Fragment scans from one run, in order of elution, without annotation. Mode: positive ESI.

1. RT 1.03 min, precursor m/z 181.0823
83.049	5
108.960	5
119.010	12
119.048	7
123.041	9
159.963	11
164.109	5
181.085	100

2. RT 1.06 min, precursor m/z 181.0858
125.073	10
157.979	5
159.964	13
161.975	5
163.095	6
176.977	7
181.083	100

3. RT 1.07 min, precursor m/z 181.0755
84.958	100
107.951	87
124.045	75
128.983	92
138.092	71
159.968	75

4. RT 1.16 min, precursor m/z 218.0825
150.052	5
170.052	6
181.008	5
188.971	6
195.014	6
195.949	10
196.036	8
206.066	10
212.951	6
218.079	100

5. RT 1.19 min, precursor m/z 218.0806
124.051	4
141.091	10
144.050	4
146.056	4
153.966	4
154.928	4
169.174	6
172.951	4
183.097	10
218.083	100

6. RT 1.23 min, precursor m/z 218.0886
101.019	56
131.084	53
147.114	50
154.983	69
155.105	56
169.024	69
172.063	63
175.975	59
183.108	94
190.945	72
196.051	75
209.072	100
216.066	72

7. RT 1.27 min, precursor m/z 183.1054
90.945	35
94.079	20
95.086	42
99.044	18
109.063	17
123.089	18
125.059	70
131.962	16
137.095	38
141.090	20
141.960	62
159.967	81
160.075	16
163.963	17
164.070	18
164.104	17
165.087	100
177.982	25

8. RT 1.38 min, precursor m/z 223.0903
84.957	66
95.050	69
145.102	75
148.042	56
149.012	100
207.138	69
220.764	56

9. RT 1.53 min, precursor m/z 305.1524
137.061	6
155.087	11
158.994	6
184.008	6
195.082	7
205.050	7
246.066	6
247.110	8
250.969	7
252.902	11
264.065	8
267.949	5
305.156	100

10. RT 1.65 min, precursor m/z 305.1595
137.059	34
139.040	4
162.094	3
168.108	4
168.985	4
181.062	4
227.055	4
250.961	4
254.085	3
257.098	3
263.889	4
272.109	4
279.040	4
282.919	4
305.157	100

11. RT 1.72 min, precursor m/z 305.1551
128.039	2
130.909	2
137.059	30
175.035	2
185.000	2
185.054	3
205.041	2
224.987	2
235.126	2
249.971	4
254.057	3
264.832	2
282.043	2
288.081	2
303.043	2
303.117	2
303.154	2
305.156	100

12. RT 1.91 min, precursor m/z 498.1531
125.057	17
153.055	22
167.029	17
183.025	14
185.080	100
209.069	14
227.090	18
229.070	12
259.059	12
283.124	14
288.924	12
300.930	13
311.111	12
317.131	15
334.058	14
347.137	13
403.070	17
454.133	24

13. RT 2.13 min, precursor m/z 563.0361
191.098	7
207.136	11
225.128	8
226.098	7
271.062	7
284.095	6
293.011	100
293.096	6
294.020	19
294.096	9
311.027	14
348.085	10
363.013	7
372.153	7
432.968	7
453.070	10
495.050	7
560.900	8

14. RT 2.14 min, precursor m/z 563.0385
157.011	4
219.058	4
271.029	8
271.054	4
272.033	4
291.125	5
293.013	100
294.015	14
295.009	12
295.104	4
295.151	12
311.023	13
321.972	5
345.001	6
357.006	4
439.169	5
462.130	4
525.046	4

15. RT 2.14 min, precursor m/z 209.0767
123.116	7
149.093	6
154.018	11
181.088	8
184.968	6
186.964	7
192.059	8
193.033	15
197.052	6
207.059	8
209.079	100

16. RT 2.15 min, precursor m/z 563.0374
151.044	4
171.075	3
226.067	3
271.032	11
273.043	3
292.119	3
293.015	100
294.017	11
295.010	13
295.149	6
301.077	3
311.020	6
353.685	3
385.186	4
445.125	3
468.023	3
479.449	3
516.273	3

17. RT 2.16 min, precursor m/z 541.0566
92.050	5
108.044	8
156.012	62
157.009	5
240.013	4
251.103	4
267.159	8
269.137	11
271.031	100
271.119	6
272.035	19
273.030	19
309.043	4
328.129	4
341.132	5
345.007	7
371.111	5
394.151	4

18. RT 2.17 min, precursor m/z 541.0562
156.010	48
157.017	10
247.993	4
266.146	4
269.139	10
270.137	5
271.030	100
272.035	22
273.031	16
281.141	4
283.148	8
314.055	4
363.990	4
386.100	4
408.673	4
428.100	5
465.513	4
502.548	4

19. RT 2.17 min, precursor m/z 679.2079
213.982	7
253.989	6
271.028	8
293.108	9
326.993	6
335.060	9
338.104	6
392.950	10
406.059	7
409.185	100
410.186	48
446.043	7
503.229	7
541.653	9
568.589	8
594.636	8
619.055	7
638.902	9

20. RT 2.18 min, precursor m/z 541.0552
156.010	26
157.014	7
222.080	2
264.075	3
267.123	3
269.134	7
271.033	100
272.037	16
273.028	11
281.127	3
283.147	3
293.019	3
407.093	3
407.185	2
425.019	2
432.904	3
493.559	3
539.170	3

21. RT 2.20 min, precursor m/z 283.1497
85.064	5
99.048	6
123.080	4
163.075	4
185.131	4
186.102	5
191.072	5
207.076	5
221.125	7
238.166	5
241.007	3
248.003	4
251.078	4
261.037	4
265.141	19
273.042	5
281.145	6
283.152	100

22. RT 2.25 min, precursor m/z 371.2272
85.065	8
89.043	8
89.061	48
128.041	7
133.086	77
145.054	8
167.131	7
177.110	45
178.113	9
188.099	9
221.143	23
237.069	7
283.182	16
324.068	9
338.712	8
348.716	8
368.263	7
371.230	100

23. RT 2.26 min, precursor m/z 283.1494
85.031	6
127.041	6
137.058	5
145.051	4
151.015	8
159.101	4
179.108	6
209.122	4
211.097	4
221.056	5
223.095	4
236.108	7
261.050	5
264.079	7
265.032	4
265.137	6
281.135	11
283.153	100

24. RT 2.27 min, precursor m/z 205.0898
124.986	5
133.053	5
161.065	23
163.031	9
176.123	6
180.989	4
183.079	12
189.087	9
191.025	7
196.133	5
205.089	100

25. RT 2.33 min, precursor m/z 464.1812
137.058	23
166.042	17
170.100	17
189.037	17
189.061	23
247.135	26
251.053	21
261.158	18
265.142	97
294.069	17
322.180	19
339.115	56
356.115	17
363.109	19
364.110	18
390.220	23
449.175	26
464.175	100

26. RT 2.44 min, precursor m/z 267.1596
98.977	36
112.084	47
114.971	31
120.081	43
158.996	100
163.074	33
207.094	29
209.111	43
221.159	40
224.127	33
224.989	28
229.036	45
239.031	28
241.076	28
246.046	38
250.154	69
251.102	43
265.136	91

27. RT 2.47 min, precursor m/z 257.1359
123.114	13
133.073	8
139.079	9
152.077	11
153.100	8
162.066	8
170.126	7
179.002	7
179.024	10
184.060	11
185.009	7
204.030	9
215.037	10
223.059	9
229.054	8
231.055	10
233.047	17
257.137	100

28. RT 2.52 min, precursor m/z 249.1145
119.007	9
131.084	10
141.081	7
143.083	8
149.124	7
163.027	7
170.074	7
174.099	15
183.078	10
185.116	8
187.073	7
189.053	9
205.091	8
207.055	8
222.933	9
227.104	16
229.051	9
249.113	100

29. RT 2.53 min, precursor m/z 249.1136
128.058	7
131.084	6
145.064	6
157.063	8
159.079	12
159.100	9
160.086	11
161.027	6
167.087	7
171.042	8
171.080	6
187.077	7
189.049	6
199.079	8
201.056	6
203.074	6
222.123	6
249.115	100

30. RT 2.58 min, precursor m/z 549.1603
118.044	8
161.060	6
181.050	12
224.089	9
234.087	7
249.127	6
251.120	11
267.155	12
291.122	9
333.015	7
346.126	6
355.120	8
373.973	7
424.422	10
432.741	8
459.175	7
482.177	7
549.158	100
